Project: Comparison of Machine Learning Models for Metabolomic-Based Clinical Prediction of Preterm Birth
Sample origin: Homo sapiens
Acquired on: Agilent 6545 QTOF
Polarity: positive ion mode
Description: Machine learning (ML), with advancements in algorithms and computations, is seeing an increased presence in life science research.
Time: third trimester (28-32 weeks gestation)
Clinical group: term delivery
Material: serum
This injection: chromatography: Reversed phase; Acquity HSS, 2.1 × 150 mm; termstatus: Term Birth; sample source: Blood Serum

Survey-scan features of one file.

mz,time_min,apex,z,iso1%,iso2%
638.722,5.43,1.9e3,2,60,-
331.171,5.43,1.2e3,-,-,-
523.307,5.43,4.3e3,1,19,-
197.078,5.43,1.2e3,-,-,-
369.150,5.43,9.2e2,-,-,-
630.740,5.43,8.9e2,2,71,-
359.202,5.43,7.5e2,-,-,-
619.750,5.44,1.5e3,2,88,-
286.200,5.44,1.1e3,-,-,-
237.109,5.44,1.9e3,-,-,-
101.043,5.45,1.1e3,-,-,-
163.133,5.45,4.8e3,1,8,-
247.086,5.45,1.9e3,-,-,-
209.114,5.46,3.4e3,1,16,12
355.135,5.46,1.1e3,-,-,-
494.267,5.46,1.1e3,2,39,-
107.070,5.46,8.5e2,-,-,-
145.017,5.46,8.4e2,-,-,-
493.260,5.47,9.9e2,-,-,-
221.077,5.47,9.4e2,-,-,-
223.169,5.47,4.4e3,1,14,-
241.203,5.47,2.8e3,2,34,-
279.119,5.48,1.2e3,-,-,-
241.104,5.48,1.5e3,-,-,-
324.169,5.49,2.4e3,1,20,-
287.145,5.49,1.3e3,-,-,-
293.142,5.49,7.7e2,-,-,-
123.080,5.49,1.8e3,1,14,-
213.049,5.49,8.2e2,-,-,-
191.067,5.50,4.2e3,1,8,-
282.205,5.50,1.7e3,-,-,-
249.145,5.50,7.1e2,-,-,-
400.288,5.50,7.0e2,-,-,-
125.541,5.50,1.2e3,-,-,-
125.096,5.50,6.9e2,-,-,-
273.168,5.51,2.8e3,1,14,-
227.059,5.51,1.9e3,-,-,-
139.006,5.51,9.3e2,-,-,-
516.281,5.51,7.4e2,2,45,-
268.085,5.51,7.1e2,-,-,-
327.140,5.51,6.2e2,-,-,-
567.333,5.51,2.6e3,-,-,-
406.248,5.51,2.1e3,-,-,-
134.546,5.51,1.9e3,-,-,-
223.130,5.51,1.8e3,-,-,-
233.075,5.51,1.8e3,-,-,-
491.244,5.51,1.2e3,-,-,-
309.166,5.51,8.9e2,-,-,-
165.066,5.51,8.8e2,-,-,-
255.157,5.51,7.3e2,-,-,-
262.237,5.52,2.1e3,-,-,-
171.101,5.52,1.1e3,-,-,-
284.218,5.52,8.2e2,-,-,-
211.094,5.53,3.6e3,1,11,-
253.104,5.53,1.6e3,-,-,-
180.033,5.53,6.9e2,-,-,-
271.151,5.54,2.9e3,1,16,-
191.115,5.54,9.4e2,-,-,-
537.286,5.54,7.0e2,-,-,-
277.102,5.54,7.0e2,-,-,-
156.560,5.54,6.4e2,-,-,-
375.197,5.54,1.3e3,1,41,-
215.127,5.55,1.2e3,-,-,-
154.122,5.56,4.8e3,1,8,-
403.228,5.56,6.6e2,-,-,-
538.293,5.57,6.9e2,-,-,-
329.156,5.58,1.8e3,1,24,-
253.038,5.58,6.6e2,-,-,-
202.017,5.59,3.5e3,1,12,-
208.034,5.59,2.1e3,-,-,-
241.104,5.59,1.5e3,-,-,-
234.993,5.59,9.2e2,-,-,-
339.017,5.59,8.5e2,-,-,-
283.026,5.59,7.3e2,-,-,-
247.057,5.59,7.0e2,-,-,-
241.068,5.59,4.5e3,1,8,-
217.989,5.59,1.3e3,-,-,-
231.169,5.59,9.2e2,-,-,-
206.115,5.59,8.9e2,-,-,-
241.140,5.59,7.2e2,-,-,-
444.314,5.59,6.8e2,-,-,-
197.115,5.60,2.0e3,-,-,-
267.120,5.60,2.0e3,-,-,-
262.987,5.60,8.2e2,-,-,-
249.109,5.61,4.5e3,1,13,-
331.150,5.61,2.1e3,1,17,-
271.114,5.61,6.5e2,-,-,-
611.359,5.61,1.4e3,-,-,-
285.166,5.62,2.6e3,1,17,-
209.201,5.62,6.4e2,-,-,-
535.270,5.63,7.2e2,-,-,-
221.078,5.63,2.0e3,-,-,-
205.083,5.63,1.6e3,-,-,-
238.141,5.63,1.0e3,-,-,-
307.150,5.63,9.8e2,-,-,-
131.001,5.64,2.4e3,-,-,-
275.079,5.64,2.0e3,-,-,-
217.081,5.64,1.8e3,-,-,-
135.554,5.64,1.8e3,-,-,-
210.101,5.64,1.5e3,2,29,-
